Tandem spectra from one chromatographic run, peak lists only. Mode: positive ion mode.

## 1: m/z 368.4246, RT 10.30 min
109.0981 <5>  219.1418 <5>  309.1379 <6>  368.4225 <100>

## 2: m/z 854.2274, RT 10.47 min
167.0576 <8>  223.0604 <9>  225.0449 <8>  227.0396 <9>  239.0953 <5>  240.0942 <4>  281.0507 <6>  285.0056 <21>  287.0146 <5>  299.0715 <15>  300.0630 <19>  301.0586 <24>  302.0604 <9>  303.0554 <5>  304.0174 <8>  355.0701 <32>  356.0670 <30>  357.0684 <33>  358.0677 <21>  359.0310 <24>  359.0685 <8>  360.0286 <18>  361.0327 <27>  362.0265 <13>  363.0183 <5>  371.1005 <7>  372.1009 <7>  373.0883 <22>  374.0882 <6>  416.0310 <9>  430.0866 <8>  431.0876 <15>  432.0956 <5>  445.1098 <5>  447.1174 <5>  854.2250 <100>

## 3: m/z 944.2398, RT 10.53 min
167.0555 <13>  223.0686 <23>  224.0639 <16>  226.0481 <8>  227.0467 <8>  237.0785 <61>  238.0815 <45>  239.0795 <34>  241.0973 <10>  285.0092 <10>  288.0079 <9>  297.0745 <8>  299.0567 <13>  299.0853 <8>  300.0607 <34>  301.0573 <22>  302.0616 <7>  311.0909 <7>  355.0688 <69>  356.0742 <65>  357.0705 <59>  358.0684 <14>  359.0357 <29>  359.0716 <10>  360.0302 <20>  361.0270 <33>  362.0346 <29>  371.1028 <30>  372.1026 <28>  373.0881 <29>  374.1034 <13>  375.0927 <10>  429.0887 <21>  431.0827 <25>  445.1183 <8>  944.2435 <100>

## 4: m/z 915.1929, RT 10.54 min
167.0559 <6>  169.0484 <4>  223.0642 <17>  224.0670 <5>  225.0610 <5>  228.0421 <5>  249.1479 <3>  267.9917 <4>  285.0066 <4>  287.0015 <9>  289.0028 <5>  299.0655 <15>  300.0664 <16>  301.0587 <17>  305.0551 <4>  355.0718 <10>  356.0703 <15>  357.0667 <25>  358.0748 <5>  359.0684 <10>  360.0293 <5>  361.0279 <15>  363.0256 <4>  371.1040 <8>  372.1042 <4>  373.0906 <11>  374.0855 <6>  375.0836 <10>  418.0311 <4>  430.0843 <4>  431.0926 <10>  434.0974 <4>  445.1197 <5>  447.1180 <4>  913.1937 <100>  915.1917 <63>

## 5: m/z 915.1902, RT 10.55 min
223.0630 <7>  224.0653 <7>  226.0592 <3>  227.0355 <4>  285.0071 <6>  286.0119 <3>  288.0083 <4>  297.0840 <7>  298.0888 <3>  299.0604 <15>  300.0654 <12>  301.0575 <11>  302.0599 <3>  303.0566 <3>  355.0697 <14>  356.0682 <22>  357.0653 <22>  358.0698 <14>  359.0332 <9>  360.0268 <5>  361.0281 <12>  362.0267 <6>  371.0998 <10>  372.0945 <4>  373.0975 <5>  374.0956 <6>  375.0804 <5>  429.0874 <5>  430.0871 <3>  431.0855 <6>  432.0850 <9>  433.0908 <3>  446.1272 <4>  447.1292 <3>  913.1913 <87>  915.1932 <100>

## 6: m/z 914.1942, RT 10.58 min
167.0542 <4>  223.0642 <16>  224.0657 <9>  225.0470 <9>  226.0434 <4>  227.0424 <4>  285.0102 <5>  286.0109 <4>  287.0108 <5>  297.0810 <5>  298.0782 <3>  299.0623 <29>  300.0611 <13>  301.0622 <16>  303.0193 <3>  355.0694 <29>  356.0696 <26>  357.0696 <31>  358.0666 <13>  359.0276 <13>  359.0633 <4>  360.0298 <10>  361.0261 <10>  362.0258 <5>  371.1006 <10>  372.1013 <10>  373.0966 <10>  374.0921 <7>  375.0825 <5>  429.0872 <9>  430.0901 <7>  431.0859 <7>  432.0930 <7>  445.1186 <3>  447.1180 <4>  914.1957 <100>

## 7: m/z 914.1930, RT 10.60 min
167.0577 <6>  223.0660 <13>  224.0659 <6>  225.0595 <8>  282.0553 <3>  285.0104 <10>  286.0064 <7>  287.0070 <6>  298.0786 <6>  299.0640 <24>  300.0640 <16>  301.0583 <14>  302.0618 <6>  303.0198 <5>  355.0684 <34>  356.0700 <30>  357.0697 <34>  358.0694 <10>  359.0275 <16>  359.0611 <6>  360.0354 <8>  361.0272 <13>  362.0261 <6>  371.1003 <11>  372.1028 <9>  373.0950 <15>  374.0952 <6>  375.0852 <7>  415.0328 <4>  429.0859 <9>  430.0848 <8>  431.0911 <9>  432.0877 <5>  446.1204 <3>  447.1205 <7>  914.1908 <100>

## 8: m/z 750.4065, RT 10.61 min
693.3444 <4>  709.3781 <100>  710.3814 <44>  711.3807 <52>  712.3783 <16>  750.4113 <3>

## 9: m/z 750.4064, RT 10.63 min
160.0504 <2>  615.5887 <2>  693.3481 <5>  709.2234 <2>  709.3824 <100>  710.3780 <41>  711.3765 <61>  712.3797 <16>  713.3908 <4>  747.5961 <2>

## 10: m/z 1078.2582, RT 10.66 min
149.0468 <5>  167.0537 <5>  223.0691 <5>  224.0655 <15>  226.0462 <9>  239.0917 <7>  240.1002 <6>  286.0069 <6>  297.0813 <9>  299.0663 <40>  300.0634 <31>  301.0530 <6>  313.1158 <5>  355.0704 <100>  356.0706 <53>  357.0646 <40>  358.0651 <17>  359.0324 <42>  360.0315 <13>  361.0274 <23>  362.0277 <10>  371.0996 <48>  372.1024 <38>  373.0968 <27>  374.0976 <13>  377.0788 <5>  429.0927 <15>  430.0846 <30>  431.0896 <19>  432.0927 <12>  433.0795 <6>  445.1225 <13>  446.1232 <10>  447.1169 <11>  504.1105 <5>  1078.2612 <97>

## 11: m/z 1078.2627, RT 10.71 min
167.0540 <7>  223.0643 <12>  224.0637 <6>  225.0417 <4>  239.0948 <6>  285.0086 <5>  287.0053 <4>  297.0787 <4>  299.0637 <32>  300.0623 <17>  301.0598 <11>  302.0663 <4>  355.0697 <63>  356.0705 <40>  357.0666 <37>  358.0663 <15>  359.0278 <21>  359.0651 <7>  360.0276 <14>  361.0250 <14>  362.0247 <6>  371.1007 <37>  372.1004 <21>  373.0941 <23>  374.0961 <11>  375.0824 <6>  429.0879 <20>  430.0908 <22>  431.0856 <17>  432.0887 <7>  445.1241 <8>  446.1203 <12>  447.1181 <12>  448.1142 <4>  505.1059 <5>  1078.2629 <100>

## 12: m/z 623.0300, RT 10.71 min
204.9723 <7>  226.9755 <6>  248.9754 <6>  268.9276 <7>  270.9843 <7>  287.9454 <8>  289.9410 <7>  290.9403 <7>  329.9641 <7>  331.9512 <15>  333.9434 <6>  349.9671 <11>  351.9600 <12>  352.0204 <5>  354.9470 <6>  371.9693 <8>  373.9657 <6>  391.9735 <5>  393.9759 <16>  395.9605 <7>  413.9749 <22>  415.9754 <9>  416.9527 <5>  455.9897 <19>  457.9897 <9>  475.9938 <22>  477.9933 <36>  494.0044 <5>  496.0004 <8>  540.0066 <87>  541.0109 <10>  558.0169 <36>  559.0193 <7>  620.4677 <5>  621.4163 <16>  623.0344 <100>

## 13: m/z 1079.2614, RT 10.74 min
169.0491 <4>  223.0625 <4>  225.0347 <4>  226.0483 <4>  239.0925 <6>  284.9988 <4>  299.0624 <13>  300.0612 <10>  301.0592 <13>  304.0171 <4>  355.0678 <33>  356.0724 <23>  357.0691 <24>  358.0667 <10>  359.0267 <8>  360.0280 <5>  361.0249 <11>  362.0257 <6>  371.1002 <7>  372.1049 <15>  373.0914 <13>  374.0907 <6>  375.0774 <8>  429.0900 <12>  430.0883 <6>  431.0804 <6>  432.0887 <7>  433.0769 <4>  434.0843 <4>  446.1283 <4>  447.1213 <10>  448.1182 <8>  508.0932 <4>  921.1093 <4>  1077.2599 <79>  1079.2594 <100>

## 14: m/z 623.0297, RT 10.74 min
167.9962 <6>  191.9536 <7>  227.9889 <5>  245.9434 <9>  267.9447 <5>  274.9315 <9>  287.9466 <7>  289.9423 <12>  291.9416 <7>  292.9404 <6>  329.9635 <7>  331.9609 <11>  332.9561 <7>  333.9514 <9>  350.9455 <6>  351.9619 <8>  353.9669 <7>  393.9726 <26>  395.9594 <8>  396.9403 <8>  413.9752 <18>  415.9666 <12>  418.9778 <5>  435.9955 <5>  455.9864 <19>  457.9769 <6>  475.9972 <35>  477.9900 <46>  478.9830 <13>  520.0156 <7>  540.0089 <100>  541.0125 <16>  558.0196 <22>  620.4283 <6>  621.4255 <7>  623.0359 <95>

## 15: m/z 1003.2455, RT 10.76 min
167.0541 <12>  168.0599 <5>  221.0804 <4>  223.0627 <5>  224.0748 <6>  225.0468 <13>  226.0414 <6>  239.0948 <38>  240.0950 <6>  241.0960 <6>  295.0991 <5>  299.0618 <11>  301.0625 <10>  355.0715 <6>  356.0689 <5>  357.0683 <4>  359.0255 <5>  362.0245 <5>  415.0334 <7>  417.0361 <4>  420.0208 <4>  420.9913 <4>  429.0876 <5>  475.9951 <5>  477.0056 <4>  478.9636 <4>  480.9561 <5>  549.0207 <3>  550.0336 <6>  563.0665 <5>  566.0877 <3>  697.0995 <3>  726.1758 <3>  728.1681 <4>  817.2053 <4>  1003.2463 <100>

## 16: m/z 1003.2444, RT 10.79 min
167.0543 <7>  168.0599 <5>  223.0629 <6>  225.0456 <10>  227.0356 <3>  239.0951 <29>  240.0955 <11>  241.0959 <7>  297.0955 <2>  299.0615 <7>  300.0629 <6>  301.0624 <3>  355.0811 <3>  356.0725 <3>  359.0293 <5>  415.0362 <3>  416.0456 <3>  417.0377 <3>  418.9949 <3>  419.9941 <3>  430.0885 <3>  431.0934 <3>  475.0003 <8>  476.0001 <3>  477.0030 <3>  478.9634 <3>  480.9559 <2>  495.0150 <3>  496.0119 <2>  549.0225 <4>  551.0292 <2>  564.0701 <3>  637.1066 <2>  638.0925 <2>  726.1585 <3>  1003.2416 <100>

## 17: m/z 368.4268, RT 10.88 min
273.1467 <6>  368.4259 <100>

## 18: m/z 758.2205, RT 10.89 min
149.0440 <10>  167.0554 <33>  168.0583 <6>  221.0859 <4>  223.0623 <3>  225.0439 <20>  226.0406 <6>  239.0954 <41>  240.0951 <10>  281.0507 <12>  282.0545 <4>  285.0092 <6>  295.1048 <3>  299.0627 <100>  300.0636 <19>  301.0593 <10>  303.0189 <4>  341.0195 <7>  343.0021 <3>  344.9755 <11>  355.0705 <23>  356.0747 <7>  357.0668 <5>  359.0287 <55>  360.0256 <13>  361.0262 <6>  373.0827 <4>  415.0359 <32>  416.0334 <6>  417.0356 <4>  418.9960 <4>  429.0936 <13>  430.0902 <8>  431.0834 <4>  503.1098 <7>  504.1079 <7>

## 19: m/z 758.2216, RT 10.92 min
147.0643 <3>  149.0458 <7>  167.0556 <40>  168.0568 <5>  221.0844 <6>  223.0631 <4>  225.0432 <26>  226.0438 <5>  239.0953 <41>  240.0961 <9>  241.0929 <4>  281.0508 <11>  285.0091 <7>  295.1020 <3>  299.0620 <100>  300.0627 <25>  301.0591 <14>  341.0199 <5>  344.9745 <11>  345.9769 <3>  355.0703 <24>  356.0703 <9>  357.0699 <4>  359.0285 <57>  360.0282 <14>  361.0279 <8>  373.0824 <3>  415.0362 <26>  416.0373 <11>  417.0348 <6>  429.0899 <19>  430.0902 <7>  431.0836 <4>  503.1085 <11>  504.1100 <6>  505.1056 <4>

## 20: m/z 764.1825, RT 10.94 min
149.0450 <21>  167.0550 <58>  168.0553 <28>  169.0531 <27>  225.0434 <40>  226.0440 <18>  227.0406 <19>  239.0962 <71>  240.0948 <27>  241.0929 <36>  281.0518 <13>  283.0489 <13>  285.0096 <16>  299.0619 <100>  300.0626 <77>  301.0587 <87>  302.0602 <47>  303.0580 <23>  355.0699 <20>  356.0699 <16>  357.0695 <30>  358.0683 <13>  359.0275 <48>  360.0304 <44>  361.0275 <64>  362.0255 <35>  363.0265 <17>  416.0382 <16>  417.0352 <30>  418.0343 <16>  430.0888 <14>  431.0872 <19>  432.0868 <14>  505.1073 <18>  506.1079 <14>  764.1780 <95>

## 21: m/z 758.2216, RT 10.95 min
149.0449 <7>  167.0555 <38>  168.0565 <5>  221.0845 <6>  225.0429 <24>  226.0433 <5>  239.0954 <41>  240.0958 <8>  241.0921 <4>  281.0515 <12>  285.0092 <6>  295.1036 <4>  299.0616 <100>  300.0623 <26>  301.0594 <14>  303.0199 <3>  341.0178 <7>  344.9762 <10>  345.9774 <3>  355.0703 <30>  356.0699 <8>  357.0669 <4>  359.0285 <56>  360.0288 <15>  361.0268 <9>  373.0807 <4>  415.0369 <25>  416.0376 <10>  417.0357 <6>  418.9930 <3>  429.0885 <16>  430.0887 <8>  431.0883 <5>  503.1065 <13>  504.1066 <7>  505.1062 <4>

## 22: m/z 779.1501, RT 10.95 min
243.9418 <5>  779.1509 <100>

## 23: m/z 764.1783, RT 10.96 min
167.0556 <58>  168.0560 <19>  169.0533 <17>  225.0444 <34>  226.0434 <16>  227.0417 <17>  239.0952 <49>  240.0953 <26>  241.0939 <22>  281.0523 <10>  299.0617 <91>  300.0617 <71>  301.0588 <82>  302.0604 <25>  303.0553 <13>  343.0151 <10>  355.0702 <21>  356.0684 <17>  357.0694 <31>  358.0688 <12>  359.0278 <49>  360.0292 <34>  361.0266 <53>  362.0272 <22>  415.0366 <15>  416.0400 <14>  417.0356 <39>  418.0376 <11>  419.0367 <10>  429.0871 <10>  430.0907 <14>  431.0883 <21>  432.0845 <12>  505.1071 <18>  506.1072 <14>  764.1780 <100>

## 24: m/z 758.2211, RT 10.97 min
147.0650 <3>  149.0453 <8>  167.0557 <39>  168.0569 <5>  221.0844 <6>  225.0430 <28>  226.0437 <5>  239.0949 <43>  240.0956 <8>  241.0945 <4>  281.0514 <13>  282.0525 <4>  285.0082 <6>  295.1019 <3>  299.0619 <100>  300.0618 <25>  301.0605 <14>  341.0195 <6>  344.9763 <12>  345.9780 <3>  355.0708 <26>  356.0711 <10>  357.0694 <5>  359.0284 <56>  360.0294 <18>  361.0259 <10>  415.0366 <25>  416.0374 <11>  417.0350 <6>  418.9951 <3>  429.0880 <20>  430.0894 <8>  431.0882 <4>  503.1077 <14>  504.1091 <7>  505.1063 <4>

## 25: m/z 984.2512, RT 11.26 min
167.0577 <8>  207.0291 <7>  223.0634 <48>  224.0677 <16>  225.0408 <6>  225.0604 <8>  281.0515 <12>  285.0110 <24>  297.0828 <11>  298.0884 <10>  299.0631 <61>  300.0633 <22>  301.0612 <6>  303.0230 <9>  341.0170 <6>  342.0079 <5>  355.0683 <100>  356.0697 <45>  357.0671 <21>  359.0297 <50>  359.0723 <6>  360.0307 <26>  361.0215 <5>  371.1005 <49>  372.1024 <24>  373.1015 <27>  374.0881 <9>  375.0760 <7>  415.0392 <7>  429.0936 <16>  430.0991 <8>  431.0902 <15>  433.0818 <6>  445.1215 <14>  446.1163 <9>  984.2463 <6>

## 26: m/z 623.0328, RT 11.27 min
101.9920 <4>  125.9928 <5>  227.9598 <5>  248.9834 <4>  267.9328 <4>  269.9409 <5>  274.9320 <5>  287.9531 <5>  288.9341 <5>  289.9451 <5>  291.9330 <6>  331.9537 <16>  333.9534 <9>  351.9528 <8>  373.9724 <5>  393.9668 <25>  394.9709 <5>  395.9674 <9>  413.9805 <11>  415.9740 <29>  433.9792 <5>  436.9525 <6>  455.9812 <29>  475.9917 <19>  476.9997 <4>  477.9910 <47>  478.9769 <4>  540.0075 <100>  541.0090 <5>  542.0191 <5>  558.0084 <26>  559.0161 <7>  619.4026 <5>  620.4377 <5>  621.4225 <10>  623.0306 <87>

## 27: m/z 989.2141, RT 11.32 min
115.9647 <7>  223.0657 <14>  224.0603 <13>  225.0604 <11>  285.0111 <9>  286.0117 <6>  287.0003 <7>  288.0084 <6>  298.0839 <8>  299.0618 <48>  300.0634 <12>  301.0538 <16>  303.0521 <6>  304.0231 <6>  355.0719 <59>  356.0713 <32>  357.0689 <49>  358.0688 <14>  359.0247 <12>  359.0674 <9>  360.0341 <10>  361.0276 <24>  362.0302 <7>  371.1011 <12>  372.1026 <11>  373.1000 <18>  374.0800 <6>  374.1048 <12>  429.0902 <14>  430.0885 <18>  431.0898 <9>  432.0949 <9>  447.1101 <6>  448.1184 <8>  987.2087 <100>  989.2195 <92>

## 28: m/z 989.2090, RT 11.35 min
167.0587 <8>  169.0548 <9>  223.0650 <8>  224.0695 <8>  225.0534 <11>  285.0127 <5>  297.0960 <5>  298.0746 <6>  299.0612 <26>  300.0652 <18>  301.0521 <9>  302.0648 <7>  303.0202 <7>  355.0687 <29>  356.0682 <33>  357.0682 <42>  358.0645 <17>  359.0296 <17>  360.0318 <6>  361.0285 <13>  371.0977 <13>  372.1018 <7>  373.0970 <15>  374.0963 <8>  375.0852 <7>  429.0870 <11>  430.0850 <14>  431.0850 <18>  432.0949 <9>  445.1194 <6>  446.1201 <8>  447.1209 <9>  449.1140 <6>  507.1191 <6>  987.2122 <100>  989.2088 <78>

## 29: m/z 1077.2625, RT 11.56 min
167.0532 <14>  221.0801 <7>  226.0417 <11>  239.0954 <30>  240.0962 <17>  241.0872 <6>  299.0602 <14>  301.0573 <7>  355.0715 <17>  356.0649 <8>  357.0695 <7>  373.0950 <8>  374.0891 <7>  417.0345 <8>  430.0967 <8>  475.0000 <7>  563.0745 <7>  624.0435 <7>  1077.2631 <100>

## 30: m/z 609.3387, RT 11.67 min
117.9600 <4>  158.0098 <8>  167.0402 <4>  167.0545 <6>  170.1002 <4>  239.0936 <4>  283.2630 <8>  285.0002 <7>  301.1709 <4>  311.2912 <4>  355.0768 <9>  506.0047 <4>  606.4267 <4>  607.4007 <5>  607.5360 <4>  609.3381 <100>

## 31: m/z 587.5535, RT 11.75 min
207.0926 <5>  298.0351 <5>  445.1704 <5>  558.0150 <5>  587.5491 <100>

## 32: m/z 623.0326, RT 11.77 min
175.0322 <6>  204.9774 <14>  208.9653 <7>  269.9378 <6>  270.9813 <7>  274.9361 <6>  287.9433 <8>  288.9319 <11>  289.9452 <19>  290.9359 <7>  291.9370 <10>  309.9510 <10>  310.9603 <6>  311.2969 <6>  329.9538 <12>  331.9518 <16>  333.9539 <6>  336.9434 <7>  340.3623 <9>  351.9643 <7>  393.9742 <22>  413.9734 <16>  415.9742 <31>  455.9923 <28>  457.9788 <9>  475.9900 <33>  477.9862 <45>  493.9977 <7>  540.0085 <100>  541.0150 <22>  542.0060 <6>  558.0102 <37>  559.0229 <8>  619.4444 <6>  621.4340 <21>  623.0304 <97>

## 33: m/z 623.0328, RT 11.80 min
116.9745 <5>  136.0258 <5>  218.2014 <5>  243.9428 <5>  291.9422 <15>  292.9278 <11>  331.0018 <5>  331.9564 <11>  333.9484 <8>  351.9573 <17>  353.9512 <8>  391.9666 <12>  393.9657 <15>  394.9687 <9>  413.9747 <14>  415.9682 <25>  417.0035 <5>  455.9919 <23>  457.9895 <12>  475.9934 <31>  476.9985 <5>  477.9889 <54>  478.9944 <9>  540.0063 <100>  541.0027 <11>  558.0197 <41>  559.0298 <7>  619.4237 <5>  620.4192 <6>  621.4166 <12>  623.0341 <99>

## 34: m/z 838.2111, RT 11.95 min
149.0415 <9>  167.0536 <30>  169.0512 <10>  221.0913 <14>  225.0419 <40>  226.0428 <10>  227.0397 <12>  239.0959 <88>  240.0974 <59>  241.0933 <40>  285.0070 <12>  287.0041 <18>  299.0640 <72>  300.0627 <52>  301.0589 <45>  302.0593 <24>  344.9762 <9>  355.0715 <88>  356.0709 <54>  357.0694 <100>  358.0673 <50>  359.0302 <23>  359.0635 <17>  360.0281 <13>  361.0252 <22>  362.0268 <11>  373.0797 <18>  375.0750 <21>  415.0355 <21>  416.0360 <17>  417.0410 <17>  418.9937 <10>  419.9972 <11>  421.0029 <11>  431.0827 <13>  505.1141 <9>

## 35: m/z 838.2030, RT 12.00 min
167.0581 <46>  168.0554 <18>  169.0538 <15>  221.0861 <13>  225.0417 <46>  239.0945 <88>  240.0946 <44>  241.0938 <58>  281.0515 <12>  287.0054 <11>  299.0622 <65>  300.0608 <48>  301.0607 <73>  302.0598 <17>  303.0582 <16>  304.0622 <10>  355.0696 <82>  356.0689 <54>  357.0672 <100>  358.0698 <49>  359.0259 <27>  359.0656 <29>  360.0242 <11>  361.0233 <34>  373.0809 <21>  375.0799 <21>  415.0378 <14>  416.0331 <14>  417.0330 <23>  418.0363 <10>  420.9933 <10>  421.9922 <11>  431.0844 <18>  432.0859 <16>  579.1248 <10>  838.1969 <71>

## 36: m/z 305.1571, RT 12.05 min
187.0991 <4>  212.2344 <14>  238.0057 <4>  303.1401 <4>  303.1808 <4>  305.1578 <100>

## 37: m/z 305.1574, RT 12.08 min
212.2355 <9>  282.0433 <3>  286.1667 <2>  303.1478 <3>  305.1566 <100>

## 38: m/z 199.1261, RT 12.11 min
113.9644 <6>  119.0639 <4>  128.1490 <5>  147.9897 <7>  148.9804 <4>  149.9858 <4>  152.0696 <4>  153.0826 <6>  156.1764 <9>  157.0242 <4>  169.0423 <10>  169.0773 <23>  170.0801 <8>  171.0824 <5>  181.1152 <100>  182.1204 <22>

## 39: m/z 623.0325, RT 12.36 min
289.9439 <6>  331.9543 <10>  351.9615 <8>  353.9578 <5>  393.9720 <20>  395.9653 <4>  413.9758 <14>  415.9736 <13>  455.9892 <17>  457.9828 <7>  475.9947 <25>  477.9885 <38>  478.9884 <4>  540.0062 <94>  541.0089 <11>  558.0175 <34>  623.0317 <100>

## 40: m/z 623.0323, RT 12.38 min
287.9483 <4>  289.9427 <7>  290.9275 <4>  329.9580 <4>  331.9542 <11>  333.9499 <4>  351.9598 <8>  353.9565 <4>  373.9638 <4>  393.9709 <19>  395.9671 <4>  413.9771 <13>  415.9731 <13>  455.9868 <18>  457.9842 <7>  475.9933 <21>  477.9898 <37>  478.9903 <5>  540.0065 <97>  541.0103 <14>  558.0176 <31>  559.0206 <4>  623.0322 <100>

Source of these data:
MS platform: maXis
Method: positive ESI, C18, maXis qTOF
Run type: blank
Title: BileAcid - AnimalExtracts 88 positive
Repository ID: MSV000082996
